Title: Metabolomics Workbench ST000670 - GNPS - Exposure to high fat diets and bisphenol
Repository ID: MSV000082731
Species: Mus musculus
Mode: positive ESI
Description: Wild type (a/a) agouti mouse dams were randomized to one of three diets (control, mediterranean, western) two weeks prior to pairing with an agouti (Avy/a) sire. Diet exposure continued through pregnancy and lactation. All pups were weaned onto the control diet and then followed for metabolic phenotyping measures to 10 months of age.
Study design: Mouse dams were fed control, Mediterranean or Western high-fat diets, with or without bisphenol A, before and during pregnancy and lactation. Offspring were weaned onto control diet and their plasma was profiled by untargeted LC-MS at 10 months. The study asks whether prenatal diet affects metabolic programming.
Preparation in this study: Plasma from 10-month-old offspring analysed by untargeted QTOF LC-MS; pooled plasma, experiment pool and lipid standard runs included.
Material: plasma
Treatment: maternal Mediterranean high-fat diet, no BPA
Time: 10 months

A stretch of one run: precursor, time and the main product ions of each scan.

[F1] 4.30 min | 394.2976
mz = np.array([59.061, 72.091, 89.063, 127.084, 133.086, 149.025, 149.038, 150.027, 151.029, 152.026, 167.039, 168.033, 169.038, 195.122, 204.094, 266.166, 280.281, 350.213, 350.341, 350.411, 377.323, 394.298])
RelativeIntensity = np.array([1031, 181, 874, 723, 356, 1348, 261, 2080, 2042, 702, 276, 462, 926, 1061, 305, 1046, 477, 799, 9999, 400, 554, 3701])

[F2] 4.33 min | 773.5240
mz = np.array([184.070, 219.177, 480.277, 532.276, 543.334, 602.412, 617.173, 750.446, 763.969, 766.418, 766.484, 766.539, 766.588, 771.054, 773.521])
RelativeIntensity = np.array([150, 154, 149, 254, 148, 482, 419, 2746, 108, 9999, 108, 216, 108, 216, 9652])

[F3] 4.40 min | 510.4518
mz = np.array([60.083, 85.031, 88.110, 104.108, 119.026, 135.118, 184.073, 197.142, 220.971, 349.337, 366.149, 367.212, 367.247, 367.266, 367.287, 367.318, 393.411, 492.340, 508.819, 510.451])
RelativeIntensity = np.array([52, 239, 50, 99, 103, 78, 292, 75, 175, 100, 103, 90, 77, 161, 84, 3903, 160, 313, 212, 9999])

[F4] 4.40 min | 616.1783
mz = np.array([498.143, 510.373, 510.449, 557.163, 616.177])
RelativeIntensity = np.array([243, 327, 1145, 1409, 9999])

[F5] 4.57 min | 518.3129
mz = np.array([149.023, 153.055, 198.989, 279.163, 338.250, 338.349, 360.321, 376.286, 391.284, 392.282, 394.301, 396.386, 412.306, 436.310, 436.344, 454.300, 454.357, 458.279, 476.298, 477.326, 496.366, 518.312])
RelativeIntensity = np.array([2253, 437, 997, 459, 271, 867, 4558, 286, 3418, 992, 6093, 235, 608, 9999, 4267, 251, 460, 378, 536, 215, 984, 4023])

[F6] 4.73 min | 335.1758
mz = np.array([57.071, 149.021, 201.168, 223.054, 223.092, 243.177, 271.204, 277.138, 279.127, 283.133, 283.147, 293.156, 335.177])
RelativeIntensity = np.array([191, 1465, 358, 1461, 377, 788, 1664, 420, 844, 637, 425, 216, 9999])

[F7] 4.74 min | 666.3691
mz = np.array([223.052, 271.205, 279.115, 335.177, 433.154, 453.122, 509.185, 565.248, 621.311, 643.291, 666.368])
RelativeIntensity = np.array([121, 126, 154, 188, 227, 252, 1017, 748, 9999, 973, 9774])

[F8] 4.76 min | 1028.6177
mz = np.array([335.177, 391.284, 509.186, 565.246, 621.311, 622.310, 638.335, 681.365, 722.428, 1028.613])
RelativeIntensity = np.array([126, 161, 492, 755, 9999, 127, 2829, 126, 2524, 686])

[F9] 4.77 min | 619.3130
mz = np.array([125.000, 184.073, 223.051, 336.199, 397.384, 397.418, 411.383, 453.117, 454.131, 509.183, 510.192, 565.245, 566.250, 566.458, 576.440, 592.553, 594.448, 594.575])
RelativeIntensity = np.array([141, 2475, 219, 154, 428, 139, 340, 387, 179, 867, 543, 427, 1642, 1666, 657, 102, 9999, 102])

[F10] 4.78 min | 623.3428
mz = np.array([216.147, 223.052, 224.055, 225.058, 271.205, 272.210, 273.213, 279.115, 280.118, 281.123, 335.178, 336.181, 337.185, 453.125, 454.126, 455.129, 509.187, 510.190, 511.192, 566.251, 567.255, 594.451])
RelativeIntensity = np.array([448, 1463, 1333, 515, 556, 725, 530, 886, 1386, 669, 716, 1287, 1091, 652, 1892, 2151, 891, 4897, 9999, 2292, 7813, 2091])

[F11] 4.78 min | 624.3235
mz = np.array([223.052, 224.056, 225.056, 272.208, 273.214, 279.116, 280.118, 281.121, 336.183, 337.183, 435.162, 454.124, 455.129, 509.193, 510.190, 511.189, 512.193, 566.249, 567.257, 568.257, 594.452, 624.321])
RelativeIntensity = np.array([1156, 1145, 522, 622, 559, 712, 867, 678, 653, 649, 538, 1144, 1729, 741, 2886, 6680, 1593, 826, 3710, 1447, 486, 9999])

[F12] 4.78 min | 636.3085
mz = np.array([224.057, 225.059, 272.212, 279.115, 280.121, 281.120, 336.183, 400.071, 453.145, 454.121, 455.129, 456.133, 509.190, 510.190, 511.194, 512.195, 567.257, 568.255, 571.235, 621.329, 623.314, 624.318])
RelativeIntensity = np.array([594, 459, 482, 413, 594, 420, 346, 353, 488, 829, 1438, 691, 438, 1567, 3584, 2993, 1908, 2153, 358, 395, 7641, 9999])

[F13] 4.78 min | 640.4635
mz = np.array([223.052, 224.055, 271.206, 272.209, 273.212, 279.115, 280.118, 281.121, 335.178, 336.181, 337.184, 454.126, 455.130, 509.186, 510.189, 511.193, 566.251, 567.256, 621.319, 622.315, 623.316])
RelativeIntensity = np.array([209, 171, 123, 170, 119, 196, 230, 127, 166, 287, 216, 298, 485, 174, 1178, 2342, 534, 2149, 139, 408, 9999])

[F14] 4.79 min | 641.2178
mz = np.array([223.050, 224.055, 225.057, 272.209, 279.114, 280.117, 281.122, 336.180, 337.185, 453.125, 454.126, 455.130, 456.132, 510.189, 511.192, 512.194, 566.253, 567.254, 568.255, 622.314, 623.317, 624.321])
RelativeIntensity = np.array([442, 379, 182, 217, 290, 369, 231, 296, 265, 171, 561, 923, 207, 1418, 3020, 1128, 301, 1417, 1075, 175, 3794, 9999])

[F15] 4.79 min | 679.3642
mz = np.array([59.063, 511.192, 512.191, 568.260, 621.314, 623.320, 624.320, 641.343, 644.295, 679.364])
RelativeIntensity = np.array([1308, 56, 69, 81, 161, 80, 390, 81, 5507, 9999])

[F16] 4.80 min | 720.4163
mz = np.array([100.113, 621.307, 624.320, 644.293, 677.199, 679.362, 720.413])
RelativeIntensity = np.array([324, 649, 174, 2666, 114, 9999, 5351])

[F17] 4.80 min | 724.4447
mz = np.array([102.127, 103.087, 103.132, 184.074, 434.153, 509.185, 510.185, 511.191, 566.248, 621.306, 622.317, 623.316, 643.293, 644.291, 667.215, 679.363, 683.232, 720.285, 720.415, 720.554, 722.079, 724.436])
RelativeIntensity = np.array([1143, 135, 325, 420, 117, 169, 198, 230, 189, 1445, 1703, 4155, 362, 837, 163, 3484, 1695, 1220, 5634, 125, 188, 9999])

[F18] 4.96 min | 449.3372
mz = np.array([59.062, 59.091, 149.024, 149.044, 167.027, 167.036, 191.070, 209.080, 261.157, 279.156, 301.145, 350.343, 352.186, 391.286, 413.267, 419.315, 436.345, 436.378, 449.341])
RelativeIntensity = np.array([9999, 145, 9838, 345, 365, 182, 390, 408, 1140, 2066, 1470, 176, 177, 7323, 7582, 1542, 8954, 393, 3591])

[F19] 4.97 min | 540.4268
mz = np.array([209.094, 275.187, 398.146, 413.261, 436.347, 449.347, 450.340, 478.300, 478.385, 478.433, 540.429])
RelativeIntensity = np.array([718, 1097, 990, 2018, 1036, 1052, 2281, 3254, 9999, 723, 7797])

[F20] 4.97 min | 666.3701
mz = np.array([335.177, 397.063, 453.124, 509.183, 540.427, 565.248, 621.312, 626.414, 641.266, 643.294, 643.435, 649.330, 661.309, 666.369])
RelativeIntensity = np.array([141, 101, 108, 525, 133, 507, 3969, 428, 128, 9701, 396, 172, 128, 9999])

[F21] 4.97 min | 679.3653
mz = np.array([59.063, 223.052, 271.205, 279.116, 335.176, 377.094, 433.157, 453.114, 453.141, 509.189, 565.248, 621.312, 626.418, 643.292, 664.232, 666.369, 677.185, 679.366])
RelativeIntensity = np.array([1919, 95, 66, 83, 75, 103, 79, 122, 100, 466, 440, 3418, 220, 3039, 61, 6000, 92, 9999])

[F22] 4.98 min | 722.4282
mz = np.array([102.129, 453.124, 617.185, 618.179, 621.311, 643.279, 643.304, 643.326, 666.373, 679.245, 679.361, 706.159, 708.418, 722.427])
RelativeIntensity = np.array([851, 101, 392, 157, 1235, 160, 300, 160, 1861, 124, 6137, 189, 9999, 2593])

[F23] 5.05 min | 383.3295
mz = np.array([284.293, 354.246, 354.373, 383.332])
RelativeIntensity = np.array([1330, 104, 9999, 3755])

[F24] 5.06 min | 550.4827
mz = np.array([88.112, 184.070, 239.097, 251.042, 307.105, 354.371, 363.173, 383.331, 383.370, 419.230, 457.174, 475.297, 475.319, 492.317, 492.357, 492.368, 492.402, 492.430, 494.258, 508.254, 535.372, 550.484])
RelativeIntensity = np.array([7509, 829, 945, 2502, 6030, 5707, 7963, 8979, 1496, 3964, 981, 9999, 666, 2035, 1697, 679, 5317, 3166, 1020, 1378, 1415, 8129])

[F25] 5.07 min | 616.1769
mz = np.array([184.074, 384.327, 498.148, 550.483, 557.164, 590.448, 591.489, 608.397, 608.467, 616.177])
RelativeIntensity = np.array([1636, 62, 250, 93, 1499, 314, 282, 221, 4741, 9999])

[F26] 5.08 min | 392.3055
mz = np.array([57.072, 71.086, 113.134, 121.027, 122.031, 149.023, 150.026, 167.033, 168.037, 279.160, 280.165])
RelativeIntensity = np.array([257, 383, 150, 243, 123, 9999, 5068, 1241, 687, 265, 504])

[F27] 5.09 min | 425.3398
mz = np.array([149.023, 150.026, 167.034, 168.038, 191.072, 209.083, 210.085, 240.151, 279.155, 280.159, 392.288, 392.368, 408.347, 425.339])
RelativeIntensity = np.array([2705, 1279, 382, 169, 126, 95, 128, 58, 86, 170, 1590, 51, 69, 9999])

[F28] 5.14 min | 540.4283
mz = np.array([307.291, 327.199, 355.069, 375.319, 379.356, 389.347, 391.357, 407.338, 407.355, 417.328, 421.357, 435.347, 436.335, 449.331, 449.374, 467.255, 478.393, 512.339, 512.397, 512.417, 512.467, 540.429])
RelativeIntensity = np.array([1467, 4162, 1577, 1824, 815, 2888, 3723, 844, 5580, 854, 859, 7543, 874, 2217, 3325, 1809, 9999, 6630, 2367, 6391, 1421, 7294])

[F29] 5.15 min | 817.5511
mz = np.array([124.999, 163.111, 179.105, 184.073, 219.173, 470.229, 526.292, 576.271, 616.177, 632.332, 673.393, 675.424, 675.543, 688.396, 744.456, 759.579, 800.515, 817.550])
RelativeIntensity = np.array([130, 358, 103, 5039, 857, 222, 268, 595, 382, 833, 101, 220, 9999, 2551, 728, 144, 261, 4599])

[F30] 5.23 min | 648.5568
mz = np.array([145.101, 149.130, 159.115, 184.073, 199.146, 319.242, 337.252, 343.270, 355.263, 373.275, 391.284, 499.154, 571.376, 572.183, 608.461, 616.461, 617.171, 630.447, 631.522, 634.185, 634.483, 648.558])
RelativeIntensity = np.array([239, 279, 430, 844, 227, 382, 1352, 361, 7099, 7714, 8769, 327, 1770, 305, 555, 731, 410, 4038, 207, 486, 9999, 3188])

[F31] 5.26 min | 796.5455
mz = np.array([184.073, 217.162, 557.160, 599.496, 616.173, 631.168, 638.465, 676.232, 705.476, 705.556, 723.494, 737.472, 737.514, 764.523, 764.564, 780.060, 782.491, 782.568, 796.550])
RelativeIntensity = np.array([3371, 126, 443, 306, 953, 74, 74, 191, 287, 5068, 310, 280, 100, 163, 136, 226, 206, 7333, 9999])

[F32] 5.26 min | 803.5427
mz = np.array([184.073, 185.077, 301.139, 413.266, 457.233, 613.484, 705.556, 713.479, 723.510, 737.440, 737.479, 782.493, 782.558, 785.297, 785.587, 796.549, 796.605, 796.653, 797.566, 798.774, 799.121, 803.542])
RelativeIntensity = np.array([2505, 207, 210, 8900, 179, 334, 1715, 224, 100, 169, 548, 182, 2032, 104, 2293, 9999, 399, 131, 132, 105, 105, 6430])

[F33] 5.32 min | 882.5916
mz = np.array([673.513, 720.540, 800.570, 822.507, 824.575, 845.578, 858.573, 882.590])
RelativeIntensity = np.array([97, 170, 100, 392, 357, 1474, 8974, 9999])

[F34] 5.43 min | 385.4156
mz = np.array([205.191, 240.235, 279.093, 296.294, 307.301, 310.310, 331.332, 331.342, 340.354, 349.345, 365.203, 366.191, 366.281, 366.373, 368.280, 368.377, 368.393, 385.414])
RelativeIntensity = np.array([113, 110, 164, 115, 124, 138, 429, 122, 1243, 1391, 113, 113, 150, 9999, 151, 532, 188, 309])

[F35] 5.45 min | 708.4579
mz = np.array([88.112, 239.078, 279.111, 415.178, 509.182, 619.366, 621.345, 648.496, 649.342, 666.374])
RelativeIntensity = np.array([1036, 109, 124, 247, 271, 101, 9999, 103, 160, 2129])

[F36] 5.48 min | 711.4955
mz = np.array([59.062, 184.073, 528.473, 652.468, 683.546, 701.560])
RelativeIntensity = np.array([310, 3404, 2056, 3174, 196, 9999])

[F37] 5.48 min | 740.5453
mz = np.array([88.112, 313.274, 528.474, 557.508, 652.466, 701.560, 711.144, 711.430, 711.541, 740.543])
RelativeIntensity = np.array([207, 158, 2453, 172, 2873, 1395, 183, 107, 9999, 2301])

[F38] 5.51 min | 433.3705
mz = np.array([81.071, 111.118, 127.076, 135.115, 149.022, 149.133, 151.073, 163.114, 163.143, 165.057, 165.092, 165.117, 166.093, 191.110, 289.221, 289.291, 307.297, 401.350, 429.373, 431.347, 431.379, 433.368])
RelativeIntensity = np.array([328, 233, 684, 322, 248, 338, 272, 455, 424, 237, 881, 237, 285, 306, 314, 471, 1516, 444, 9999, 969, 4047, 2893])

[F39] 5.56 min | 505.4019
mz = np.array([59.063, 165.092, 251.054, 264.268, 307.191, 363.169, 391.356, 419.231, 429.348, 429.371, 429.392, 447.347, 462.962, 464.444, 475.299, 479.387, 482.406, 492.408, 492.442, 492.471, 493.715, 505.402])
RelativeIntensity = np.array([7123, 1633, 2368, 4165, 1048, 2849, 887, 3061, 929, 8144, 2988, 5126, 1286, 5361, 2932, 2619, 1313, 6205, 9999, 995, 1328, 5952])

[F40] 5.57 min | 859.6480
mz = np.array([184.073, 301.142, 413.265, 469.329, 469.364, 595.475, 617.454, 621.487, 625.519, 739.474, 741.435, 752.526, 754.538, 777.525, 798.560, 800.522, 800.576, 801.600, 810.482, 810.599, 811.514, 859.639])
RelativeIntensity = np.array([1175, 120, 9999, 1404, 991, 140, 728, 160, 1263, 117, 539, 258, 1937, 159, 1474, 2313, 1095, 101, 329, 6552, 163, 2780])

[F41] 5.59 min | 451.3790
mz = np.array([121.032, 149.023, 149.093, 151.075, 165.090, 167.033, 177.089, 179.107, 191.072, 209.081, 229.153, 251.166, 265.177, 279.158, 317.251, 321.244, 373.309, 391.284, 391.316, 391.329, 409.333, 451.375])
RelativeIntensity = np.array([142, 9999, 200, 283, 271, 825, 215, 133, 207, 148, 213, 167, 225, 803, 125, 189, 272, 1233, 186, 244, 630, 1146])

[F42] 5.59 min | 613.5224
mz = np.array([149.023, 151.074, 165.092, 177.090, 205.131, 219.136, 265.184, 279.158, 279.197, 307.227, 327.287, 335.284, 355.303, 373.294, 373.318, 391.174, 391.273, 391.289, 391.322, 409.330, 451.375, 613.514])
RelativeIntensity = np.array([2846, 911, 1354, 1308, 768, 662, 583, 747, 2391, 784, 635, 655, 843, 1037, 691, 707, 707, 3613, 1908, 4419, 7328, 9999])

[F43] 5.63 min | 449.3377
mz = np.array([59.063, 59.083, 71.090, 149.020, 151.034, 165.093, 353.250, 431.374, 449.337])
RelativeIntensity = np.array([9999, 146, 193, 465, 211, 220, 215, 237, 2524])

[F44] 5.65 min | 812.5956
mz = np.array([184.073, 219.175, 220.179, 221.183, 339.292, 601.521, 754.537, 804.553, 812.601])
RelativeIntensity = np.array([3230, 249, 287, 134, 106, 193, 4238, 9999, 2783])

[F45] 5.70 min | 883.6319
mz = np.array([100.113, 184.072, 518.498, 536.504, 601.518, 623.498, 693.487, 695.473, 695.501, 780.596, 782.566, 802.583, 806.514, 818.498, 819.487, 842.578, 860.615, 861.546, 861.628, 877.548, 878.550, 883.630])
RelativeIntensity = np.array([425, 608, 452, 273, 2744, 263, 205, 293, 549, 209, 909, 330, 284, 286, 1030, 8593, 440, 350, 204, 321, 9760, 9999])

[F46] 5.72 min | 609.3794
mz = np.array([59.062, 184.074, 229.112, 233.158, 289.256, 327.081, 383.140, 383.367, 429.375, 439.203, 489.393, 495.266, 551.290, 551.330, 555.304, 568.349, 609.384])
RelativeIntensity = np.array([810, 133, 198, 150, 446, 1965, 2364, 289, 1828, 7841, 2646, 5068, 346, 9999, 309, 1445, 3542])

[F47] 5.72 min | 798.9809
mz = np.array([184.073, 185.074, 186.077, 219.174, 391.286, 599.505, 643.460, 756.556, 781.570, 783.552, 783.586, 784.498, 784.577])
RelativeIntensity = np.array([2771, 284, 479, 2590, 133, 145, 159, 9999, 166, 401, 111, 528, 8813])

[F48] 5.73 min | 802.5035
mz = np.array([203.143, 204.146, 219.175, 220.178, 619.471, 729.469, 743.465, 756.559, 784.548, 785.532, 799.984])
RelativeIntensity = np.array([275, 105, 9999, 6229, 806, 468, 925, 156, 254, 3324, 250])

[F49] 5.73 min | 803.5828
mz = np.array([184.073, 203.143, 219.175, 220.178, 221.181, 619.471, 620.474, 730.472, 743.464, 744.467, 786.534, 800.976])
RelativeIntensity = np.array([123, 185, 9999, 7403, 1495, 353, 1011, 270, 223, 1039, 2336, 173])

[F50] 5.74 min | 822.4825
mz = np.array([184.073, 203.144, 204.146, 219.174, 220.177, 221.182, 489.235, 598.492, 619.471, 620.474, 730.481, 743.483, 744.464, 786.536, 802.514, 803.548, 804.561, 819.840, 822.483])
RelativeIntensity = np.array([224, 108, 110, 3134, 2656, 633, 61, 92, 197, 1286, 68, 112, 876, 440, 66, 5585, 68, 81, 9999])

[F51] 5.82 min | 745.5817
mz = np.array([124.999, 184.073, 185.076, 264.263, 538.520, 556.531, 641.517, 699.584, 700.587, 716.302, 717.589, 718.483, 718.539, 718.592, 727.578, 745.583])
RelativeIntensity = np.array([153, 8368, 574, 103, 336, 595, 180, 122, 888, 117, 1410, 147, 5761, 9853, 231, 9999])

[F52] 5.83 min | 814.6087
mz = np.array([184.073, 756.555, 780.555, 781.557, 814.604])
RelativeIntensity = np.array([3823, 9999, 4055, 128, 2817])

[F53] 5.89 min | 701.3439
mz = np.array([125.002, 184.073])
RelativeIntensity = np.array([522, 9999])

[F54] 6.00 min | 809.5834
mz = np.array([184.073, 185.076, 186.077, 806.569, 806.985, 809.581])
RelativeIntensity = np.array([1982, 392, 233, 1416, 88, 9999])

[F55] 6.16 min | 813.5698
mz = np.array([125.000, 184.073, 184.961, 185.068, 185.167, 478.329, 496.338, 550.330, 623.507, 628.539, 630.515, 806.568])
RelativeIntensity = np.array([557, 9618, 188, 155, 129, 298, 492, 371, 248, 172, 116, 9999])

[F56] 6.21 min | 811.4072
mz = np.array([184.073, 185.077, 186.077, 187.080, 782.567, 806.568, 808.579, 809.580])
RelativeIntensity = np.array([4840, 1434, 1068, 196, 319, 393, 339, 9999])

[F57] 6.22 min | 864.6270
mz = np.array([184.073, 185.077, 186.078, 526.326, 782.574, 806.570, 809.595, 810.584, 810.641, 811.591, 864.617])
RelativeIntensity = np.array([1432, 176, 116, 195, 317, 5263, 179, 520, 135, 9999, 1306])

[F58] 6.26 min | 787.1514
mz = np.array([125.000, 184.073, 185.076, 186.077, 187.080, 188.084, 700.586, 718.595, 758.571, 782.571])
RelativeIntensity = np.array([182, 6797, 1822, 1242, 364, 157, 176, 9999, 744, 610])

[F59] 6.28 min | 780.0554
mz = np.array([125.000, 184.074, 184.857, 184.960, 185.076, 478.332, 496.339, 502.329, 575.503, 597.484, 721.478, 758.571, 759.573, 760.578, 761.576])
RelativeIntensity = np.array([504, 9999, 142, 176, 404, 213, 383, 215, 395, 544, 712, 6240, 4423, 1972, 180])

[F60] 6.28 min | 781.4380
mz = np.array([125.000, 146.981, 184.073, 185.077, 496.342, 502.330, 526.335, 575.503, 576.512, 597.486, 598.492, 599.497, 621.484, 721.479, 722.481, 745.479, 758.571, 759.573, 760.576, 761.580, 762.588, 779.034])
RelativeIntensity = np.array([166, 252, 9999, 496, 159, 187, 140, 421, 483, 1444, 1412, 146, 365, 1581, 1965, 341, 5573, 5506, 3615, 906, 283, 229])
